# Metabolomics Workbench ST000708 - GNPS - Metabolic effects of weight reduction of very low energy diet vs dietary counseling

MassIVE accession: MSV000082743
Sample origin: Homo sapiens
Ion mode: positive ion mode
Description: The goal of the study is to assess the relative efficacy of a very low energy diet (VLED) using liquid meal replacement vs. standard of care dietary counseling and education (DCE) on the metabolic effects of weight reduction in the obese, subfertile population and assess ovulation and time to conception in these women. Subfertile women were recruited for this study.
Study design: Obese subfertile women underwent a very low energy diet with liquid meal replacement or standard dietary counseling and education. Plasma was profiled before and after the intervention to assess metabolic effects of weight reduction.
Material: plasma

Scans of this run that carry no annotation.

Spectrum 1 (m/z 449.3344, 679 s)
59.063 [100%]
71.083 [3%]
84.082 [4%]
88.113 [4%]
102.126 [15%]
350.342 [4%]
366.167 [4%]
366.213 [11%]
389.211 [12%]
404.970 [8%]

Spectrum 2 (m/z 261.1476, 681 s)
82.996 [4%]
88.113 [2%]
98.976 [100%]
99.981 [35%]
117.067 [10%]
139.998 [29%]
140.961 [18%]
141.006 [14%]
142.034 [8%]
158.996 [38%]
159.035 [22%]
159.048 [3%]
159.971 [6%]
160.031 [9%]
160.041 [20%]
200.076 [13%]
200.919 [3%]
201.053 [10%]
220.061 [7%]
242.962 [7%]

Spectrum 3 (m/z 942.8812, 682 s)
297.257 [1%]
315.263 [1%]
565.554 [2%]
575.507 [1%]
591.568 [5%]
593.584 [41%]
601.532 [1%]
603.533 [5%]
613.550 [2%]
619.601 [1%]
621.624 [1%]
641.584 [14%]
643.578 [1%]
643.601 [3%]
645.623 [4%]
647.629 [2%]
655.558 [7%]
656.577 [1%]
657.559 [1%]
657.593 [2%]
659.600 [1%]
669.619 [5%]
671.618 [1%]
683.589 [2%]
685.599 [2%]
907.849 [1%]
925.858 [24%]
942.873 [100%]

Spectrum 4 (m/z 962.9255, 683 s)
575.501 [27%]
576.503 [79%]
577.507 [52%]
578.523 [7%]
579.525 [8%]
603.536 [19%]
604.534 [59%]
605.539 [45%]
659.591 [5%]
660.599 [28%]
661.604 [51%]
662.615 [64%]
663.620 [100%]
664.630 [77%]
665.633 [94%]
687.628 [12%]
688.630 [47%]
689.628 [86%]
690.650 [8%]
691.650 [9%]
945.884 [5%]

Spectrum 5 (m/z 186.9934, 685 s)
85.947 [2%]
104.994 [100%]
105.029 [2%]
110.950 [8%]
127.036 [6%]
127.957 [58%]
145.090 [9%]
169.969 [51%]
186.992 [57%]

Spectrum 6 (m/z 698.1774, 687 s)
521.104 [2%]
521.139 [13%]
535.133 [2%]
594.163 [24%]
638.154 [100%]
656.189 [5%]
698.174 [61%]

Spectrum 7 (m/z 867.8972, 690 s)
537.521 [2%]
538.522 [5%]
551.504 [2%]
552.495 [1%]
565.549 [26%]
566.554 [50%]
579.531 [8%]
580.533 [17%]
593.583 [45%]
594.585 [100%]
608.579 [2%]
622.614 [4%]
850.826 [20%]

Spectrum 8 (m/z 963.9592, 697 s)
577.516 [51%]
578.520 [74%]
605.549 [8%]
606.548 [15%]
661.609 [8%]
662.612 [19%]
663.625 [46%]
664.629 [100%]
689.641 [29%]
690.645 [77%]
692.659 [3%]
946.881 [3%]
960.845 [2%]

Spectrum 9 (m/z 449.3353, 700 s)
59.063 [100%]
102.127 [8%]
281.039 [2%]
301.104 [2%]
345.241 [1%]
348.202 [2%]
348.330 [3%]
350.333 [8%]
350.364 [3%]
366.210 [2%]
388.933 [1%]
414.286 [2%]
431.090 [2%]
432.235 [3%]
432.332 [1%]

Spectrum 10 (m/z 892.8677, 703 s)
239.234 [1%]
240.268 [3%]
262.254 [1%]
268.296 [2%]
323.103 [1%]
523.478 [2%]
551.500 [13%]
575.396 [1%]
579.531 [8%]
607.565 [39%]
612.623 [1%]
619.581 [1%]
619.613 [1%]
633.543 [1%]
635.594 [100%]
827.667 [4%]
857.705 [4%]
875.704 [1%]
892.859 [67%]

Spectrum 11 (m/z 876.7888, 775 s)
265.252 [1%]
575.499 [3%]
576.503 [2%]
577.515 [52%]
578.517 [1%]
579.516 [1%]
579.537 [2%]
602.526 [1%]
603.531 [30%]
605.541 [1%]
859.769 [2%]
876.797 [100%]

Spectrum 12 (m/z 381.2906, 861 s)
88.113 [4%]
102.128 [4%]
103.131 [1%]
127.085 [1%]
200.975 [2%]
216.980 [2%]
260.958 [17%]
261.027 [1%]
279.090 [1%]
280.094 [3%]
298.148 [2%]
298.175 [1%]
298.955 [2%]
298.996 [1%]
320.939 [5%]
320.967 [1%]
321.002 [1%]
321.204 [1%]
339.199 [1%]
363.292 [1%]
381.296 [100%]

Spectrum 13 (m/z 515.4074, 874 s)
55.021 [3%]
88.113 [11%]
89.006 [5%]
102.129 [2%]
115.022 [2%]
143.015 [26%]
161.024 [1%]
329.214 [28%]
347.216 [1%]
413.265 [10%]
414.271 [10%]
437.209 [8%]
455.218 [19%]
455.250 [3%]
515.413 [100%]

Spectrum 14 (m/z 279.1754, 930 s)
54.988 [3%]
71.953 [1%]
88.113 [1%]
98.976 [100%]
121.028 [1%]
149.022 [30%]
158.012 [2%]
158.994 [29%]
159.032 [70%]
173.050 [1%]
177.042 [1%]
201.045 [12%]
205.085 [3%]
219.017 [2%]
219.053 [18%]
219.089 [17%]

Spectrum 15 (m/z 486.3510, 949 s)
59.066 [3%]
88.113 [49%]
102.124 [2%]
413.265 [17%]
486.354 [100%]

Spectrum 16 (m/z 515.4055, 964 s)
55.022 [4%]
88.114 [7%]
89.006 [2%]
89.114 [1%]
102.129 [2%]
115.021 [6%]
125.107 [4%]
143.016 [29%]
161.026 [1%]
329.215 [24%]
357.157 [1%]
413.264 [5%]
414.267 [13%]
437.213 [5%]
455.224 [24%]
515.409 [100%]

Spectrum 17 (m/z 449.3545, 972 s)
59.063 [100%]
102.128 [2%]
350.349 [1%]
366.174 [2%]
389.022 [1%]

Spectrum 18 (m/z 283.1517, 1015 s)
58.978 [2%]
64.980 [7%]
80.973 [2%]
84.079 [1%]
96.950 [10%]
101.951 [4%]
102.969 [77%]
114.961 [100%]
127.089 [2%]
139.016 [3%]
162.008 [5%]
162.989 [32%]
163.024 [56%]
163.048 [2%]
171.023 [27%]
180.978 [4%]
181.012 [4%]
181.980 [4%]
222.966 [23%]
223.012 [7%]
223.042 [16%]
223.082 [23%]
227.084 [24%]
241.093 [2%]
241.122 [3%]
241.152 [7%]
264.947 [3%]
283.150 [54%]

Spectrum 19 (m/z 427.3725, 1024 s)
88.113 [7%]
101.059 [1%]
102.127 [2%]
121.101 [3%]
139.115 [13%]
185.116 [100%]
262.975 [2%]
262.989 [9%]
307.048 [5%]
315.247 [7%]
323.013 [7%]
344.970 [5%]
344.993 [10%]
367.217 [10%]
410.391 [19%]
427.368 [79%]

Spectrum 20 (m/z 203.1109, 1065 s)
82.999 [100%]
101.009 [62%]
101.951 [13%]
102.094 [7%]
102.954 [3%]
111.005 [4%]
120.939 [1%]
120.967 [1%]
142.977 [2%]
143.000 [3%]
143.018 [13%]
143.054 [69%]
143.075 [2%]
161.091 [2%]
161.968 [5%]
162.011 [3%]
203.111 [33%]

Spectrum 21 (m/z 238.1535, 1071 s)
84.082 [19%]
85.040 [3%]
87.046 [2%]
88.113 [100%]
89.116 [4%]
95.024 [3%]
109.035 [2%]
109.072 [3%]
112.049 [9%]
113.032 [2%]
136.922 [15%]
137.035 [6%]
137.072 [2%]
137.096 [2%]
151.081 [3%]
151.089 [3%]
154.062 [6%]
154.095 [8%]
155.079 [4%]
161.072 [2%]
177.947 [4%]
179.079 [9%]
196.109 [19%]
196.145 [22%]
221.122 [2%]
221.153 [20%]
221.183 [3%]
238.155 [94%]

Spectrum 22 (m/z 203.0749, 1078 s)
60.047 [2%]
82.999 [100%]
84.984 [1%]
98.972 [2%]
101.009 [71%]
101.049 [2%]
101.949 [4%]
101.967 [3%]
102.093 [8%]
111.005 [7%]
125.044 [2%]
125.063 [1%]
128.956 [2%]
141.074 [3%]
142.938 [2%]
143.018 [15%]
143.055 [80%]
143.076 [1%]
144.064 [3%]
145.061 [2%]
145.075 [1%]
155.087 [2%]
161.063 [3%]
161.094 [6%]
161.967 [3%]
185.045 [5%]
185.119 [3%]
203.076 [13%]

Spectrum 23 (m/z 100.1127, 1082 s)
53.042 [4%]
55.057 [99%]
58.067 [5%]
83.087 [83%]
100.113 [100%]

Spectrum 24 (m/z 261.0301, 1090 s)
54.994 [3%]
82.998 [3%]
98.976 [100%]
99.007 [6%]
99.977 [28%]
102.968 [6%]
116.918 [4%]
140.002 [22%]
140.962 [8%]
141.003 [25%]
141.038 [13%]
143.050 [5%]
158.924 [3%]
158.982 [2%]
158.995 [14%]
159.031 [22%]
159.999 [18%]
160.034 [21%]
180.972 [4%]
200.030 [9%]
200.056 [6%]
200.970 [45%]
201.017 [13%]
201.030 [7%]
201.061 [9%]
201.099 [6%]
220.089 [3%]
242.986 [3%]

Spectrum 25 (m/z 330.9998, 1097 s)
80.976 [9%]
91.056 [19%]
91.064 [4%]
92.056 [14%]
98.984 [100%]
149.022 [38%]
150.027 [14%]
174.990 [25%]
176.988 [55%]
205.082 [4%]
205.092 [7%]
206.079 [6%]
206.095 [9%]
211.023 [4%]
228.897 [2%]
240.086 [4%]
252.993 [37%]
253.021 [6%]
254.993 [34%]
271.044 [2%]
272.934 [2%]
273.106 [2%]
287.008 [2%]
288.868 [9%]
312.930 [9%]
312.951 [7%]
314.149 [48%]
331.000 [98%]

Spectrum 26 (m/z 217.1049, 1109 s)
54.986 [7%]
54.997 [3%]
55.060 [3%]
71.951 [3%]
71.958 [3%]
74.936 [3%]
96.959 [3%]
96.997 [2%]
97.993 [1%]
98.975 [100%]
99.011 [1%]
112.921 [1%]
114.919 [14%]
118.085 [4%]
139.005 [6%]
154.929 [3%]
155.073 [8%]
157.015 [56%]
157.036 [4%]
157.057 [3%]
158.002 [5%]
159.033 [8%]
198.997 [4%]
217.109 [28%]

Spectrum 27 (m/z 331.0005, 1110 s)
80.979 [6%]
91.055 [18%]
92.057 [7%]
98.984 [100%]
100.992 [2%]
149.022 [21%]
150.026 [14%]
174.993 [28%]
176.987 [36%]
205.085 [7%]
206.092 [10%]
208.987 [4%]
210.983 [4%]
226.926 [9%]
228.853 [3%]
252.994 [33%]
254.989 [18%]
270.913 [8%]
288.864 [2%]
314.142 [16%]
314.158 [3%]
331.001 [68%]

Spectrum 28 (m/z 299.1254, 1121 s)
57.073 [6%]
96.949 [13%]
96.955 [8%]
98.974 [7%]
112.926 [2%]
130.938 [90%]
152.911 [3%]
180.967 [2%]
180.976 [4%]
187.000 [100%]
194.962 [3%]
196.920 [3%]
212.903 [4%]
216.946 [9%]
216.963 [5%]
223.105 [2%]
238.916 [10%]
239.013 [5%]
239.033 [3%]
243.063 [49%]
254.880 [3%]
254.899 [2%]
254.927 [8%]
257.975 [4%]
280.922 [2%]
280.938 [7%]
281.044 [1%]
299.127 [42%]

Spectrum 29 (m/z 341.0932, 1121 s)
91.056 [21%]
165.067 [72%]
167.086 [20%]
176.921 [18%]
194.921 [58%]
214.948 [39%]
214.960 [30%]
219.913 [20%]
220.938 [100%]
229.039 [70%]
229.064 [27%]
236.940 [74%]
236.978 [24%]
239.940 [21%]
258.962 [29%]
279.091 [22%]
280.031 [15%]
280.926 [36%]
280.936 [85%]
280.966 [23%]
280.986 [90%]
281.068 [60%]
282.973 [40%]
296.907 [93%]
296.940 [39%]
296.961 [95%]
296.997 [23%]
322.953 [32%]
